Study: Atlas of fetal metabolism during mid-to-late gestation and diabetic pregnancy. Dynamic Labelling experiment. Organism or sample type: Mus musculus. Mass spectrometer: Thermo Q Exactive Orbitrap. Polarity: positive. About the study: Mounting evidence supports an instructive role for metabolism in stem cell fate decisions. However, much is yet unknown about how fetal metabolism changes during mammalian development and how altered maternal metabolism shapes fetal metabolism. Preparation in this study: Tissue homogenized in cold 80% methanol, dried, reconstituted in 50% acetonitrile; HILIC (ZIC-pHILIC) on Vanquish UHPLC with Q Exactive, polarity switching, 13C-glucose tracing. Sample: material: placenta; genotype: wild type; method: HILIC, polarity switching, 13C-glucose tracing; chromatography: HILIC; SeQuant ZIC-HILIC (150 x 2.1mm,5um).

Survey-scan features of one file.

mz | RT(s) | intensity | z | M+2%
484.275 | 591 | 3.5e4 | - | -
275.566 | 591 | 3.5e4 | - | -
142.086 | 591 | 3.4e4 | - | -
892.287 | 591 | 3.3e4 | 1 | -
259.092 | 591 | 3.0e4 | - | -
134.044 | 591 | 2.9e4 | - | -
669.076 | 591 | 2.7e4 | 1 | 57
777.069 | 591 | 2.2e4 | - | -
824.243 | 591 | 2.1e4 | - | -
168.068 | 591 | 2.1e4 | - | -
329.037 | 591 | 2.0e4 | - | -
154.086 | 591 | 1.9e4 | - | -
309.164 | 591 | 1.8e4 | - | -
291.081 | 591 | 1.1e4 | - | -
701.083 | 591 | 1.0e4 | - | -
153.102 | 591 | 8.1e3 | - | -
84.081 | 591 | 8.1e3 | - | -
125.060 | 591 | 7.8e3 | - | -
80.050 | 591 | 7.7e3 | - | -
220.132 | 591 | 7.0e3 | - | -
197.153 | 591 | 6.5e3 | - | -
240.170 | 591 | 6.3e3 | - | -
280.263 | 591 | 6.2e3 | - | -
135.116 | 591 | 5.9e3 | - | -
157.085 | 591 | 5.3e3 | - | -
176.091 | 591 | 5.1e3 | - | -
344.227 | 591 | 4.9e3 | - | -
170.128 | 591 | 4.5e3 | - | -
278.571 | 594 | 6.2e4 | - | -
846.305 | 594 | 5.3e4 | 1 | -
829.279 | 594 | 3.7e4 | 1 | -
400.144 | 594 | 3.6e4 | - | -
132.076 | 594 | 3.6e4 | - | -
279.092 | 594 | 2.4e4 | - | -
562.196 | 594 | 2.0e4 | - | -
228.195 | 594 | 1.9e4 | - | -
875.037 | 594 | 1.6e4 | - | -
578.118 | 594 | 1.4e4 | - | -
423.181 | 594 | 1.2e4 | - | -
799.052 | 594 | 1.1e4 | - | -
230.247 | 594 | 1.0e4 | - | -
279.073 | 594 | 9.5e3 | - | -
642.152 | 594 | 9.0e3 | - | -
157.097 | 594 | 8.4e3 | - | -
811.268 | 594 | 8.3e3 | - | -
169.122 | 594 | 7.8e3 | - | -
228.122 | 594 | 7.6e3 | - | -
234.184 | 594 | 7.5e3 | - | -
258.278 | 594 | 6.8e3 | - | -
156.138 | 594 | 6.3e3 | - | -
211.169 | 594 | 5.3e3 | - | -
263.086 | 598 | 5.4e4 | - | -
262.887 | 598 | 5.4e4 | - | -
851.260 | 598 | 4.3e4 | 1 | -
245.076 | 598 | 4.0e4 | - | -
355.017 | 598 | 3.8e4 | - | -
284.869 | 598 | 3.3e4 | - | -
204.912 | 598 | 2.7e4 | - | -
183.965 | 598 | 1.7e4 | - | -
180.894 | 598 | 1.7e4 | - | -
386.230 | 598 | 1.5e4 | - | -
354.025 | 598 | 1.4e4 | - | -
382.835 | 598 | 1.4e4 | - | -
306.851 | 598 | 1.4e4 | - | -
158.912 | 598 | 1.0e4 | - | -
376.999 | 598 | 9.1e3 | - | -
397.101 | 598 | 5.2e3 | - | -
130.086 | 601 | 3.5e4 | - | -
112.108 | 601 | 1.5e4 | - | -
249.071 | 601 | 1.4e4 | - | -
130.122 | 601 | 9.8e3 | - | -
285.068 | 601 | 9.4e3 | - | -
227.115 | 604 | 2.7e4 | - | -
271.052 | 604 | 6.5e3 | - | -
160.901 | 604 | 4.4e3 | - | -
204.922 | 604 | 4.2e3 | - | -
164.930 | 607 | 7.7e4 | - | -
142.948 | 607 | 5.0e4 | - | -
186.911 | 607 | 3.6e4 | - | -
226.904 | 607 | 2.0e4 | - | -
112.108 | 607 | 1.5e4 | - | -
124.937 | 607 | 9.4e3 | - | -
207.971 | 607 | 8.0e3 | - | -
354.034 | 607 | 7.5e3 | - | -
262.906 | 607 | 5.9e3 | - | -
284.888 | 607 | 5.3e3 | - | -
290.883 | 607 | 4.9e3 | - | -
137.065 | 607 | 4.2e3 | - | -
220.924 | 611 | 1.5e4 | - | -
180.903 | 611 | 1.1e4 | - | -
465.979 | 611 | 8.2e3 | - | -
202.885 | 611 | 7.8e3 | - | -
259.020 | 611 | 7.6e3 | - | -
168.989 | 611 | 6.1e3 | - | -
360.011 | 611 | 5.8e3 | - | -
212.953 | 611 | 5.5e3 | - | -
264.888 | 611 | 5.2e3 | - | -
246.921 | 611 | 4.7e3 | - | -
332.867 | 611 | 4.2e3 | - | -
203.052 | 611 | 3.3e3 | - | -
186.185 | 611 | 2.5e3 | - | -
338.029 | 614 | 2.4e4 | - | -
112.117 | 614 | 1.5e4 | - | -
185.990 | 614 | 1.0e4 | - | -
335.156 | 614 | 4.5e3 | - | -
183.138 | 614 | 2.7e3 | - | -
72.045 | 614 | 2.6e3 | - | -
628.064 | 618 | 5.2e4 | 1 | -
650.045 | 618 | 3.2e4 | 1 | -
209.068 | 618 | 2.6e4 | - | -
445.163 | 618 | 2.1e4 | 1 | -
146.165 | 618 | 1.5e4 | - | -
672.027 | 618 | 1.4e4 | - | -
627.198 | 618 | 1.2e4 | - | -
609.092 | 618 | 9.1e3 | - | -
694.009 | 618 | 6.0e3 | - | -
140.959 | 618 | 3.9e3 | - | -
295.058 | 618 | 3.6e3 | - | -
170.081 | 618 | 2.8e3 | - | -
466.011 | 621 | 5.1e4 | 1 | -
188.115 | 621 | 4.6e4 | - | -
375.222 | 621 | 3.6e4 | - | -
102.128 | 621 | 2.5e4 | - | -
487.993 | 621 | 2.5e4 | - | -
152.056 | 621 | 2.1e4 | - | -
612.102 | 621 | 1.6e4 | - | -
160.966 | 621 | 5.6e3 | - | -
322.909 | 621 | 2.4e3 | - | -
506.956 | 624 | 4.3e4 | - | -
502.000 | 624 | 3.7e4 | - | -
528.937 | 624 | 3.1e4 | - | -
550.919 | 624 | 2.1e4 | - | -
509.975 | 624 | 1.1e4 | - | -
292.981 | 624 | 8.9e3 | - | -
572.901 | 624 | 7.5e3 | - | -
176.994 | 624 | 5.5e3 | - | -
310.007 | 624 | 4.9e3 | - | -
234.066 | 624 | 4.5e3 | - | -
369.021 | 624 | 4.3e3 | - | -
237.075 | 624 | 3.3e3 | - | -
78.956 | 624 | 3.0e3 | - | -
96.064 | 624 | 2.9e3 | - | -
169.097 | 624 | 2.8e3 | - | -
118.090 | 624 | 2.7e3 | - | -
96.045 | 624 | 2.5e3 | - | -
193.094 | 628 | 6.6e4 | - | -
314.178 | 628 | 3.4e3 | - | -
128.082 | 628 | 2.7e3 | - | -
113.109 | 632 | 8.6e3 | - | -
191.113 | 632 | 5.8e3 | - | -
173.103 | 632 | 5.3e3 | - | -
332.184 | 632 | 3.4e3 | - | -
87.044 | 632 | 3.0e3 | - | -
227.200 | 632 | 3.0e3 | - | -
537.096 | 635 | 2.9e4 | 2 | -
328.056 | 635 | 1.6e4 | - | -
306.074 | 635 | 1.6e4 | - | -
548.087 | 635 | 1.5e4 | - | -
262.049 | 635 | 5.1e3 | - | -
212.114 | 635 | 4.3e3 | - | -
114.128 | 635 | 4.2e3 | - | -
470.065 | 635 | 4.1e3 | - | -
137.025 | 635 | 3.6e3 | - | -
209.059 | 635 | 3.4e3 | - | -
138.091 | 635 | 2.8e3 | - | -
159.076 | 635 | 2.7e3 | - | -
205.129 | 639 | 7.7e4 | - | -
258.979 | 639 | 7.5e4 | 1 | -
483.989 | 639 | 4.8e4 | - | -
230.989 | 639 | 4.2e4 | - | -
280.961 | 639 | 3.5e4 | - | -
451.005 | 639 | 2.7e4 | - | -
252.971 | 639 | 2.6e4 | - | -
261.120 | 639 | 2.4e4 | - | -
154.969 | 639 | 2.3e4 | - | -
210.060 | 639 | 2.1e4 | - | -
472.987 | 639 | 1.7e4 | - | -
147.028 | 639 | 1.5e4 | - | -
122.081 | 639 | 1.3e4 | - | -
448.084 | 639 | 1.2e4 | - | -
356.955 | 639 | 1.2e4 | - | -
274.953 | 639 | 1.2e4 | - | -
320.953 | 639 | 1.1e4 | - | -
378.937 | 639 | 1.1e4 | - | -
193.034 | 639 | 1.1e4 | - | -
308.090 | 639 | 9.8e3 | - | -
132.987 | 639 | 9.0e3 | - | -
175.023 | 639 | 8.6e3 | - | -
129.018 | 639 | 8.1e3 | - | -
315.078 | 639 | 8.0e3 | - | -
243.025 | 639 | 7.9e3 | - | -
340.970 | 639 | 7.6e3 | - | -
494.969 | 639 | 7.5e3 | - | -
234.088 | 639 | 6.8e3 | - | -
277.094 | 639 | 6.1e3 | - | -
234.064 | 639 | 5.8e3 | - | -
386.924 | 639 | 5.7e3 | - | -
296.935 | 639 | 5.6e3 | - | -
400.919 | 639 | 4.8e3 | - | -
171.100 | 639 | 3.3e3 | - | -
